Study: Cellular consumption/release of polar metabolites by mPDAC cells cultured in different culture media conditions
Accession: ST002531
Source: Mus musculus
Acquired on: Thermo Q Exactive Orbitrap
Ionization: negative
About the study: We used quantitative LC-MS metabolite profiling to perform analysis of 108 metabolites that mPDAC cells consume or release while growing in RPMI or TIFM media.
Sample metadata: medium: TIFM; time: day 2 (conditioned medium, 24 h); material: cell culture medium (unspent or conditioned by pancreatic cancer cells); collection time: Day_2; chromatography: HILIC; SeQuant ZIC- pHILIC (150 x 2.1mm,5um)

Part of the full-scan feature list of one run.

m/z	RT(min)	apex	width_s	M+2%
197.810	9.22	6.7e5	24	-
319.009	9.22	4.3e5	7	42
210.101	9.22	3.9e5	7	-
221.055	9.24	9.2e6	17	-
199.807	9.24	3.5e5	24	-
170.835	9.24	2.5e5	9	-
96.971	9.26	6.7e7	5	-
217.031	9.26	1.1e7	17	-
94.981	9.30	1.2e7	5	-
223.052	9.30	3.2e6	15	-
95.981	9.30	4.6e5	36	-
215.034	9.32	3.2e7	17	1
218.035	9.32	6.8e5	17	-
220.051	9.32	4.2e5	17	-
76.971	9.32	2.7e5	9	-
96.970	9.34	3.7e7	9	-
98.968	9.36	9.7e6	8	-
118.052	9.36	9.0e6	14	1
122.065	9.36	4.9e5	13	-
160.084	9.42	1.4e6	14	-
205.037	9.42	3.8e5	13	-
154.063	9.44	6.2e6	15	1
88.041	9.44	4.4e6	5	-
298.117	9.44	9.3e5	13	4
340.148	9.44	3.3e5	19	-
304.137	9.44	2.6e5	13	-
94.981	9.48	1.2e7	15	-
318.099	9.48	1.9e6	12	3
171.008	9.48	9.0e5	12	-
299.159	9.48	2.5e5	12	-
84.010	9.50	3.3e6	13	-
334.128	9.50	6.3e5	15	-
129.020	9.50	5.0e5	13	-
88.041	9.54	1.7e7	5	-
130.063	9.56	1.9e7	13	-
261.134	9.56	2.5e5	11	-
88.041	9.58	2.1e7	8	-
95.981	9.58	5.0e5	12	-
96.978	9.58	3.5e5	25	-
76.971	9.58	2.9e5	15	-
91.051	9.60	6.4e5	12	-
101.025	9.60	5.3e5	17	-
89.025	9.62	1.4e6	22	2
367.108	9.62	1.0e6	17	4
310.128	9.62	6.7e5	15	-
373.128	9.62	5.5e5	17	-
366.112	9.62	2.6e5	17	-
104.000	9.64	1.5e6	33	-
170.059	9.64	2.7e5	12	-
113.025	9.66	7.9e5	21	-
143.036	9.66	4.6e5	20	-
92.035	9.66	4.3e5	30	-
283.116	9.66	2.8e5	15	-
89.025	9.68	1.7e6	9	-
185.078	9.68	8.6e5	21	-
242.054	9.68	7.3e5	21	-
359.122	9.68	6.8e5	9	-
119.036	9.68	6.4e5	20	-
71.014	9.68	3.5e5	20	-
365.143	9.68	3.1e5	9	-
179.058	9.70	3.2e6	17	-
145.063	9.70	2.1e6	4	-
161.047	9.70	7.9e5	22	-
101.025	9.70	6.7e5	12	-
210.933	9.70	3.7e5	12	-
208.936	9.72	8.8e5	12	-
95.981	9.72	5.6e5	33	-
118.042	9.72	3.1e5	19	-
94.981	9.74	1.3e7	7	-
167.067	9.74	7.9e5	14	-
325.128	9.76	1.1e6	9	-
330.145	9.76	3.9e5	8	-
331.148	9.76	3.2e5	8	-
307.077	9.78	3.1e5	12	-
304.073	9.80	2.2e6	11	4
310.093	9.80	5.5e5	11	-
271.006	9.80	2.8e5	27	-
124.003	9.80	2.5e5	7	-
94.981	9.81	1.3e7	11	-
127.052	9.81	2.5e5	11	-
145.063	9.83	1.4e7	13	1
165.021	9.83	8.5e5	13	2
150.080	9.85	5.3e6	13	-
270.078	9.85	3.5e5	13	-
84.010	9.89	3.3e6	22	-
124.013	9.89	4.9e5	15	-
125.008	9.91	2.5e5	9	-
124.008	9.93	5.9e7	18	2
127.012	9.93	1.3e7	8	-
249.024	9.93	1.9e6	15	8
79.958	9.95	4.5e5	12	-
252.028	9.97	8.3e5	14	-
129.008	9.97	6.7e5	17	-
124.004	9.97	4.7e5	14	-
125.008	9.97	2.8e5	7	-
84.010	9.99	3.2e6	7	-
135.061	9.99	4.4e5	14	-
131.047	10.01	2.5e6	14	-
167.067	10.09	8.4e5	13	-
94.981	10.11	1.3e7	9	-
